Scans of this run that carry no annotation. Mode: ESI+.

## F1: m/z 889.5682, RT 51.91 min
233.068  100
341.304  20
342.307  20
629.539  14
184.073  13
269.225  12
343.309  10
343.261  9
287.237  9
603.534  9
270.228  9
288.239  9
344.265  9
265.094  7
625.504  5
345.265  5
185.076  4
235.082  4
131.086  4
133.101  4
95.085  4
135.116  4

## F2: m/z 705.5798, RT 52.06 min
184.073  100
185.076  25
186.077  10
124.999  3
104.107  1

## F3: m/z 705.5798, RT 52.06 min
184.076  100
185.072  25
687.705  12
186.115  8
686.707  7

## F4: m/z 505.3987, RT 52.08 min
487.519  100
473.490  45
447.462  16
475.493  15
417.369  13
488.477  11
445.481  8
449.412  8
281.198  6
433.388  6
335.359  6
477.578  6
459.367  5
486.127  5
207.262  5
209.206  4
282.084  4
221.173  4
223.133  4
448.737  4
333.282  3
375.384  3

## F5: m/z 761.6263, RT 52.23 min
183.977  100
576.602  38
185.077  16
743.615  10
506.273  9
703.674  8
283.136  7
431.182  6
505.162  6
282.121  6
432.117  5
744.826  5
443.373  5
281.171  4
575.699  4
507.188  3
602.906  3
620.978  3
430.199  3
725.651  3
284.332  3
685.682  2

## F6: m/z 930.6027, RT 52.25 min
913.755  100
912.807  78
898.841  53
895.819  37
818.100  36
203.111  31
656.928  31
306.294  30
854.866  27
884.070  26
310.362  24
483.489  23
305.164  23
908.226  23
872.806  22
669.801  21
823.819  21
880.606  20
870.723  19
353.911  19
871.981  19
734.850  19

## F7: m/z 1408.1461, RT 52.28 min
704.678  100
887.761  77
703.656  70
888.752  44
705.652  43
886.736  40
718.666  4
686.681  3
717.665  3
719.715  2
807.809  1
685.707  1
706.276  1
687.745  1

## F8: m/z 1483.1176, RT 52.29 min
963.741  100
780.671  81
703.686  45
794.697  7
717.709  3
685.770  2
883.821  2
964.677  2
904.764  1
704.383  1
1424.262  1
886.665  1
781.575  1

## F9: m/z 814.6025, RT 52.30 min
629.653  100
628.687  15
627.743  15
673.704  11
755.583  6
283.343  5
184.029  5
796.716  3
756.715  2
630.471  2
631.594  1
672.780  1
716.780  1

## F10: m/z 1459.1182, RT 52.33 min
939.751  100
756.675  80
703.713  51
770.700  8
717.692  2
886.748  2
685.818  2
880.703  2
704.754  2
940.643  1
702.754  1
1400.285  1
859.859  1
757.568  1

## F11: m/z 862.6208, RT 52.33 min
184.072  100
235.082  21
264.268  19
669.851  7
862.633  7
300.729  7
462.500  6
528.773  6
746.067  6
398.729  6
357.095  6
120.118  6
335.908  6
147.906  5

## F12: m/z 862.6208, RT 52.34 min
844.760  100
520.611  42
538.612  12
731.666  11
677.743  8
607.651  4
682.721  3
830.686  3
845.743  3
596.652  2
700.754  2
730.800  2
478.496  2
745.695  2
502.590  1
804.679  1

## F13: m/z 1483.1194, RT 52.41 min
964.784  100
781.685  84
963.776  61
780.699  54
965.769  50
704.697  46
703.692  42
782.693  32
705.753  15
795.714  9
794.734  5
796.693  4
718.771  4
717.735  3
686.785  2
905.789  2
887.789  2
884.797  2
904.760  1
1425.276  1
719.891  1
685.814  1

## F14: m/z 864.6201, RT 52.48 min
679.681  100
846.783  62
806.801  21
832.795  11
847.743  10
521.655  9
520.737  8
678.645  7
522.700  7
184.176  6
540.752  5
733.632  4
752.832  4
719.631  4
732.638  4
702.704  4
539.947  3
297.327  3
682.749  3
805.729  3
609.497  3
478.474  2

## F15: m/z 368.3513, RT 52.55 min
100.076  100
102.091  35
97.101  7
95.085  5
111.117  4
284.293  4
109.101  3
311.294  3
128.107  3
310.310  2
350.341  2
123.117  2

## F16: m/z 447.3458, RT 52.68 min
289.099  100
141.014  55
307.161  32
431.116  12
85.090  10
99.064  10
429.462  6
148.990  4
287.141  1
287.934  1
167.032  1
430.494  1

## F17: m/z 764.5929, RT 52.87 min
623.625  100
184.062  31
579.622  29
706.650  9
578.646  6
577.615  4
746.749  2
184.861  2
580.311  2
624.557  1
666.705  1

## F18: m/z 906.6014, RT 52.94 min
640.640  100
874.797  42
651.643  30
720.670  28
639.661  19
888.855  16
889.739  7
310.209  7
861.052  7
848.799  6
429.297  6
721.680  6
650.891  5
627.673  5
846.883  5
577.789  3
834.885  3
357.429  3
642.660  3
480.299  3
641.622  3
876.713  3

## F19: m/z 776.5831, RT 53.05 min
591.638  100
184.077  54
635.619  13
758.740  3
577.679  2
512.553  2
184.890  2
592.656  1
392.442  1
718.692  1

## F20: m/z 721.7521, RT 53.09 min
184.073  100
185.076  26
186.077  18
198.088  3
125.000  3
187.081  2

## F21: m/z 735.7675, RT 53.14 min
368.388  100
184.073  69
185.076  12
186.077  4
125.000  2

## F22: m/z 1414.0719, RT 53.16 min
707.659  100
706.700  76
708.649  35
721.685  15
720.699  10
890.760  6
722.699  5
889.766  4
1355.235  3
1354.168  3
891.713  3
792.758  2
709.497  1

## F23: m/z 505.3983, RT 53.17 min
487.527  100
473.526  60
475.504  37
449.463  17
469.539  12
488.581  9
431.428  7
447.391  5
298.337  5
363.355  4
445.462  4
281.275  4
471.514  4
477.525  4
405.443  3
375.325  3
474.725  3
421.493  3
417.222  3
443.490  3
251.248  3
460.506  3

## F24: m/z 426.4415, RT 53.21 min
408.460  100
426.445  18
409.380  9
370.409  2
398.446  2
394.355  2

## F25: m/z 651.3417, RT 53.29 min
634.392  100
295.283  78
322.027  41
633.758  27
632.756  10
594.500  9
595.428  9
591.724  3
341.396  3
593.594  2
590.420  2
635.219  2
322.871  2
296.106  2
577.699  1
539.521  1
631.351  1
184.089  1
195.211  1
619.435  1

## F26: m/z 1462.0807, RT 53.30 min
756.648  100
706.610  83
770.659  12
720.657  12
1403.178  5
889.705  5
939.676  5
732.664  5
730.556  5
757.567  2
744.721  2
718.716  2
707.518  2
940.800  2
791.823  2
915.865  1
731.695  1
941.845  1
758.540  1
841.849  1

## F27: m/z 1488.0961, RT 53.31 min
782.726  100
706.686  83
783.717  50
707.684  38
796.728  14
756.678  14
720.714  13
732.725  11
781.889  9
797.755  9
757.689  7
965.777  6
733.777  6
744.683  6
721.730  5
1430.278  5
889.782  5
1429.231  4
708.697  3
745.712  3
966.932  2
770.852  2

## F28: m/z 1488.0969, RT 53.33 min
782.696  100
706.630  81
781.738  15
756.728  14
732.712  14
796.708  13
720.666  12
707.637  10
780.799  9
965.854  6
1429.214  6
744.636  6
889.708  5
783.613  3
757.747  3
795.739  3
731.905  2
758.697  2
721.762  2
730.794  2
770.709  2
746.788  1

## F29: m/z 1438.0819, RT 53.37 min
706.654  100
732.693  99
746.701  14
720.701  13
731.849  13
707.667  9
730.712  8
915.770  6
889.690  6
1379.204  6
708.678  4
733.691  2
890.730  2
721.631  2
745.683  1
891.804  1
817.808  1
914.937  1
791.815  1
856.663  1

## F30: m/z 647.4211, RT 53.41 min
591.359  100
647.421  75
535.296  64
479.233  9

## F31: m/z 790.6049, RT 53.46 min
605.675  100
649.652  76
184.070  11
604.666  10
732.683  8
603.715  8
731.625  4
606.478  3
772.745  2
692.781  2
648.795  2
773.707  1
730.791  1
207.082  1
185.024  1

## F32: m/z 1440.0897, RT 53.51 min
733.687  100
707.665  87
706.673  76
732.680  76
734.665  34
708.652  26
747.669  15
721.683  12
746.676  11
720.698  11
916.765  8
1381.265  7
1380.145  6
890.760  5
748.681  5
917.758  5
915.814  5
889.703  4
722.741  4
891.760  2
831.712  1
791.785  1

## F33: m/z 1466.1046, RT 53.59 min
733.709  100
732.773  81
734.644  25
747.722  14
746.730  11
916.780  6
915.744  4
748.695  4
1406.208  4
1407.234  2
917.830  2
818.819  1
735.418  1

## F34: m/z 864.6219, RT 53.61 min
733.697  100
540.642  24
732.674  19
679.697  13
832.728  6
598.623  5
702.685  4
609.599  3
846.869  2
522.697  2
806.705  1
805.542  1
597.610  1

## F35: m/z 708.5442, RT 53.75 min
184.073  100
185.076  26
186.077  11
124.999  3
309.278  2

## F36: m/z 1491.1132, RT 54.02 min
732.685  100
758.711  98
759.684  46
733.672  44
746.694  15
772.722  14
773.749  7
747.730  7
757.994  6
941.816  6
915.785  5
1432.248  5
1431.207  4
734.651  3
916.735  3
942.778  3
756.740  2
817.778  1
843.870  1

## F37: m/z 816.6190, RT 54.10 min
631.691  100
757.651  25
630.717  19
629.687  12
184.066  9
675.706  6
798.815  4
799.813  3
633.652  3
632.755  2
758.683  2
756.667  2
718.657  2
185.075  1
610.769  1
561.595  1
207.053  1

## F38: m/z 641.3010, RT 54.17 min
624.383  100
267.241  61
623.762  27
340.048  24
622.693  6
368.448  4
249.315  3
267.842  2
585.475  2
621.984  1

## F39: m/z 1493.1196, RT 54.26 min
759.728  100
733.711  92
760.726  78
734.712  66
758.734  52
732.700  51
773.759  15
761.721  14
747.725  13
774.746  11
735.702  9
1433.374  8
748.757  8
746.731  8
772.685  6
916.778  6
943.794  5
942.776  5
1434.306  5
917.795  4
915.770  3
775.730  2

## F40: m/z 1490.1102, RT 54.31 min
758.716  100
732.703  98
746.718  16
772.704  15
941.809  7
915.777  6
1431.204  6
759.688  4
758.059  4
733.729  4
817.869  2
843.749  1
756.816  1
783.748  1

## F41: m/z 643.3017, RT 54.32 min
626.349  100
267.249  27
625.615  20
342.015  15
340.064  6
341.244  4
624.226  4
249.203  2

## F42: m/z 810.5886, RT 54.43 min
184.017  100
184.995  27
186.031  10
625.628  7
751.634  5
793.714  4
262.079  3
669.644  2
792.823  1
627.653  1
712.658  1
603.618  1
723.672  1

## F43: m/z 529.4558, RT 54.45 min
511.574  100
473.521  41
512.515  18
510.751  15
413.761  14
220.246  13
431.481  9
483.708  9
217.161  8
384.455  7
283.190  7
338.887  6
189.165  6
221.241  6
118.124  6
202.133  6
310.362  5
201.128  5
361.389  5
371.420  5
493.482  5
472.854  4

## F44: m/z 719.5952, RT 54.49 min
184.096  100
185.071  31
701.728  22
186.124  9
700.752  3
578.824  3
663.634  2
550.739  1

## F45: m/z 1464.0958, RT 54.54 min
732.665  100
746.653  15
758.688  11
706.682  9
915.700  6
1405.260  3
941.796  3
705.773  2
733.736  2
759.674  2
772.772  2
942.705  2
817.759  1
720.707  1

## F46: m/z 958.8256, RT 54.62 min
772.764  100
940.867  81
390.479  36
958.838  32
926.879  30
942.020  24
899.842  19
623.745  17
912.283  17
283.324  16
773.673  16
898.686  14
333.212  14
940.050  13
828.075  13
909.932  13
927.920  13
900.847  12
522.603  12
897.743  12
605.713  12
942.908  12

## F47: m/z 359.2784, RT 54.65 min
247.187  100
135.039  94
341.337  57
267.281  27
342.208  12
107.022  9
303.229  8
89.082  8
330.271  8
109.133  7
197.113  7
201.200  7
315.310  7
171.162  6
313.233  6
137.105  6
123.134  6
317.341  6
159.131  6
113.116  6
233.262  5
162.179  5

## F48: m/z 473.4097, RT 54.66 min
361.267  100
360.285  73
342.418  67
132.103  33
134.952  27
248.171  24
417.423  22
359.192  17
249.140  16
455.455  14
247.247  12
136.966  11
135.874  10
454.518  4
456.356  3
203.142  2
415.489  2
184.171  2
89.047  2
114.154  2
202.229  2
177.146  2

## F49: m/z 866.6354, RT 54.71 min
681.682  100
735.652  29
848.696  14
734.748  12
611.732  12
808.798  12
725.733  6
680.845  6
849.617  5
834.738  5
683.583  5
721.714  4
184.044  4
557.491  4
768.800  3
831.816  3
806.984  3
539.459  2
610.768  2
807.676  2
483.549  2
621.720  2

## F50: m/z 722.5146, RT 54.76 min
364.314  100
184.072  47
359.298  30
704.608  19
185.047  11
362.308  8
597.642  4
598.609  4
361.432  2
365.136  2
186.038  2
705.555  1
581.636  1

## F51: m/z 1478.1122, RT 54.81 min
758.699  100
720.690  88
772.732  15
734.707  12
746.735  7
941.784  7
732.707  7
903.743  6
1419.322  5
759.706  3
760.715  2
942.757  2
943.855  2
721.698  1
718.803  1
805.843  1
882.832  1
843.984  1
733.707  1

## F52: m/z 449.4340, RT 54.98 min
431.511  100
323.317  30
309.319  29
281.281  28
365.388  28
267.265  26
295.291  22
351.363  22
337.348  22
239.208  20
379.422  19
253.247  19
225.210  18
393.422  17
211.178  14
197.156  10
183.119  9
413.479  9
193.217  8
375.449  8
221.249  7
249.269  7

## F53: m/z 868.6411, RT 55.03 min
246.088  100
184.073  75
233.068  37
613.518  14
234.071  8
262.082  5
255.236  4
106.888  4
327.290  3
763.312  3
182.917  3
252.161  3

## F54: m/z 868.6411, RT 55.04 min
613.666  100
683.769  91
836.772  88
810.798  50
850.770  48
246.023  35
809.689  29
851.923  16
627.643  14
770.803  14
682.931  10
833.853  10
183.997  10
623.741  9
781.650  8
483.456  8
836.159  7
685.612  7
727.883  7
601.597  7
837.673  6
681.870  6

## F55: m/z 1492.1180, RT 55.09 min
759.711  100
733.704  90
732.693  78
758.691  78
760.724  28
734.660  21
773.717  16
746.696  15
747.730  14
772.689  12
1432.219  7
942.827  7
916.766  6
1433.229  5
774.747  5
915.756  4
941.736  4
748.684  3
785.728  3
784.747  2
844.928  2
707.749  2

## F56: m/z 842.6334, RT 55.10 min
657.706  100
656.741  17
783.737  16
655.705  10
184.041  6
824.899  6
784.766  3
810.683  3
659.675  2
782.937  2
658.721  2
701.692  2
744.726  2
824.166  1

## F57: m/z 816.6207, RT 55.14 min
631.706  100
675.641  44
630.849  10
184.073  9
758.787  8
757.756  7
629.697  7
798.785  6
799.791  3
632.701  2
676.503  2
552.559  1
561.732  1

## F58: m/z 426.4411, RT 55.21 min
396.418  100
259.204  76
300.325  74
408.417  62
102.091  58
296.331  46
109.101  33
353.939  28
410.078  28
204.203  26
229.255  25
268.971  22
124.880  21
338.950  20

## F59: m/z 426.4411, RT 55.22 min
408.403  100
259.157  67
354.409  37
300.345  26
320.344  15
391.459  13
390.771  12
155.124  10
353.388  6
102.079  6
212.214  6
298.363  6
399.386  6
368.379  5
373.430  5
241.276  4
158.103  4
381.386  4
217.225  4
410.194  4
197.040  4
365.413  4

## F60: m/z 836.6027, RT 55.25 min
184.064  100
185.029  25
651.772  13
186.025  10
262.111  3
629.657  2
738.778  2
749.616  2
208.017  2
523.464  1
505.495  1
677.580  1
572.521  1
754.754  1

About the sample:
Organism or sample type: Homo sapiens
Instrument: LTQ Orbitrap Velos
Time: 24 h
Method: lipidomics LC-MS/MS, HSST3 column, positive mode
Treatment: icMERS-CoV infection
Material: primary lung fibroblasts
Study: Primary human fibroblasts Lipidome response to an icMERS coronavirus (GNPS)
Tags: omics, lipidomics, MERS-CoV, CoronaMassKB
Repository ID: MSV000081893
